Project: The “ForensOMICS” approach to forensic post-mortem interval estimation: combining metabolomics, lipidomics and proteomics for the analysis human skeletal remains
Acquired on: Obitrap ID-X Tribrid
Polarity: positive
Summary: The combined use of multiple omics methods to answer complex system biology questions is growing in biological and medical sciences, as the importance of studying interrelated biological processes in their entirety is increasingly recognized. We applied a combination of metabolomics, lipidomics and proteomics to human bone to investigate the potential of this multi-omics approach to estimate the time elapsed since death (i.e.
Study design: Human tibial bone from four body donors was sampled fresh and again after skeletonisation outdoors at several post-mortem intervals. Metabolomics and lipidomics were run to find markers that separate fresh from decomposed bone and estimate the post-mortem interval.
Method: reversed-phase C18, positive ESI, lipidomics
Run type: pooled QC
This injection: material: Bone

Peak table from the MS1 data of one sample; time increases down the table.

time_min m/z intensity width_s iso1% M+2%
8.81 953.8190 1.5e6 18 - -
8.82 893.7243 1.6e6 61 - -
8.82 988.7790 1.3e6 50 - -
8.82 740.6021 9.3e5 4 40 -
8.82 805.6730 7.2e5 13 - -
8.82 508.3258 6.4e5 5 - -
8.82 926.7539 6.3e5 11 - -
8.82 931.6338 5.9e5 3 - -
8.83 597.7509 9.5e5 30 - -
8.83 936.8200 9.2e5 8 - -
8.83 600.5345 9.1e5 4 - -
8.83 943.7379 8.9e5 6 - -
8.83 726.6239 8.5e5 4 - -
8.83 627.4361 7.9e5 23 - -
8.83 554.3933 7.7e5 4 - -
8.83 419.3160 6.6e5 7 - -
8.83 996.7749 6.1e5 20 - -
8.83 856.7464 5.7e5 4 - -
8.83 466.4105 5.2e5 7 - -
8.84 568.5659 1.0e6 5 - -
8.84 581.7023 9.6e5 5 - -
8.84 832.6676 6.6e5 4 - -
8.84 754.6544 6.4e5 8 - -
8.84 506.3929 6.1e5 27 - -
8.84 717.5618 5.2e5 5 - -
8.85 712.6080 2.2e6 11 - -
8.86 646.9700 6.0e5 18 - -
8.88 892.7218 2.1e6 24 - -
8.88 644.4940 1.9e6 38 27 -
8.88 565.5667 1.9e6 4 34 -
8.88 958.8049 1.9e6 17 70 -
8.88 804.6699 1.7e6 10 - -
8.88 776.6394 1.7e6 11 63 -
8.88 815.0767 1.3e6 33 - -
8.88 1053.7688 1.3e6 11 - -
8.88 713.6114 1.3e6 8 - -
8.88 881.6831 1.2e6 21 - -
8.88 877.6628 1.1e6 7 - -
8.88 369.3522 1.0e6 9 - -
8.88 834.6136 9.9e5 20 - -
8.88 598.0854 9.9e5 34 - -
8.88 910.1234 9.3e5 20 - -
8.88 596.5091 9.2e5 63 - -
8.88 742.6182 8.9e5 7 - -
8.88 610.6236 8.9e5 4 - -
8.88 978.7567 8.3e5 5 - -
8.88 898.7151 7.6e5 4 - -
8.88 820.0115 7.0e5 12 - -
8.88 808.7018 6.7e5 7 - -
8.88 906.6981 6.5e5 6 - -
8.88 882.7619 6.2e5 4 - -
8.88 666.4671 6.1e5 3 - -
8.88 612.5039 6.0e5 5 - -
8.88 816.6730 5.7e5 3 - -
8.88 601.4706 5.4e5 12 - -
8.88 586.5192 5.4e5 4 - -
8.89 743.5792 2.2e6 8 - -
8.89 956.7616 1.1e6 15 - -
8.89 643.9080 7.1e5 17 - -
8.89 508.6604 6.5e5 5 - -
8.89 963.8397 5.5e5 7 - -
8.90 802.6556 8.6e5 9 - -
8.90 582.0369 4.9e5 9 - -
8.91 866.5989 8.2e5 11 - -
8.91 609.4827 8.1e5 4 - -
8.91 943.7199 6.9e5 3 - -
8.92 584.5603 2.0e6 5 39 -
8.92 768.6650 1.3e6 7 - -
8.92 561.4851 9.8e5 4 - -
8.92 552.6861 5.8e5 13 - -
8.93 770.5980 1.6e6 8 37 -
8.93 946.7179 1.4e6 5 56 -
8.93 827.6358 1.4e6 10 68 -
8.93 882.6893 8.2e5 23 - -
8.93 538.0108 7.7e5 25 - -
8.93 745.5882 6.6e5 31 - -
8.93 830.6864 6.4e5 9 - -
8.93 1040.3352 8.6e5 4 95 101
8.93 729.5924 6.1e5 12 - -
8.93 924.6967 5.7e5 2 - -
8.94 810.6800 1.0e6 7 - -
8.94 901.7122 9.6e5 15 - -
8.94 853.6508 7.9e5 13 - -
8.94 908.7066 7.5e5 24 - -
8.94 779.0486 7.3e5 8 - -
8.94 831.6879 5.9e5 4 - -
8.96 536.4034 8.9e5 9 - -
8.96 903.6524 7.5e5 3 - -
8.96 838.7127 7.4e5 5 - -
8.96 696.5772 6.1e5 8 - -
8.96 749.5394 6.1e5 7 - -
8.96 897.6770 5.9e5 8 - -
8.96 826.6751 5.7e5 4 - -
8.96 851.6367 5.2e5 3 - -
8.98 923.6920 1.2e6 19 - -
8.98 911.7740 6.7e5 7 - -
8.99 519.7114 6.6e5 5 - -
8.99 666.4659 5.3e5 4 - -
9.00 408.3690 5.6e5 6 - -
9.01 651.7895 5.9e5 6 - -
